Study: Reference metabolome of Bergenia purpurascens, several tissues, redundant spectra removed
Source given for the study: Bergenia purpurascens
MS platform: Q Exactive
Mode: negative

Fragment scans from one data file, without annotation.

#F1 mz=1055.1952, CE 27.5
(107.014, 4); (123.009, 6); (124.017, 5); (125.024, 26);
(151.004, 3); (168.006, 4); (169.014, 35); (313.056, 10);
(405.083, 5); (423.093, 14); (465.067, 5); (575.104, 100)

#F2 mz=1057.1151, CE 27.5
(125.024, 8); (169.014, 8); (172.016, 6); (200.012, 5);
(207.030, 3); (211.025, 3); (216.006, 5); (228.006, 7);
(235.024, 4); (244.001, 8); (270.989, 12); (271.996, 8);
(282.988, 6); (283.996, 7); (285.005, 6); (298.983, 25);
(299.991, 100); (300.999, 57); (425.015, 93); (631.094, 43)

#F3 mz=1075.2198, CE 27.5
(125.024, 4); (151.004, 3); (169.014, 4); (192.006, 18);
(193.014, 24); (207.030, 5); (211.024, 5); (243.030, 6);
(255.030, 18); (271.024, 35); (300.027, 75); (301.035, 5);
(479.083, 56); (595.130, 100)

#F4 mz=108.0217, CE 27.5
(69.114, 3); (81.034, 1); (98.219, 1); (108.022, 100)

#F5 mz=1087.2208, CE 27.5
(270.989, 12); (271.025, 6); (298.983, 15); (299.992, 65);
(300.028, 10); (301.036, 4); (314.007, 12); (315.015, 56);
(450.994, 13); (477.067, 100); (609.145, 20)

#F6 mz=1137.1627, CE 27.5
(185.024, 4); (201.019, 5); (203.035, 7); (229.014, 13);
(231.030, 5); (249.040, 6); (257.009, 11); (258.016, 4);
(275.020, 38); (283.996, 4); (299.991, 3); (300.999, 92);
(783.068, 100)

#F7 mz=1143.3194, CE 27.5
(124.017, 8); (125.024, 5); (139.040, 3); (161.024, 3);
(168.006, 11); (169.014, 4); (183.030, 10); (190.027, 4);
(192.006, 4); (193.014, 6); (206.022, 4); (207.030, 12);
(211.025, 6); (234.017, 9); (235.025, 10); (249.040, 4);
(645.109, 100)

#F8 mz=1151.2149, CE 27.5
(107.014, 5); (123.009, 7); (124.017, 4); (125.024, 29);
(151.004, 4); (168.006, 4); (169.014, 39); (313.057, 16);
(423.093, 27); (465.067, 10); (575.104, 100)

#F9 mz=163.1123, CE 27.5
(57.728, 3); (65.014, 4); (131.266, 3); (163.113, 100)

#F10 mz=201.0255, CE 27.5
(59.014, 100); (157.036, 7); (201.026, 14)

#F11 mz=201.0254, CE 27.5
(59.014, 100); (157.036, 7); (201.025, 18)

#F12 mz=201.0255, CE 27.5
(59.014, 100); (157.036, 7); (201.026, 14)
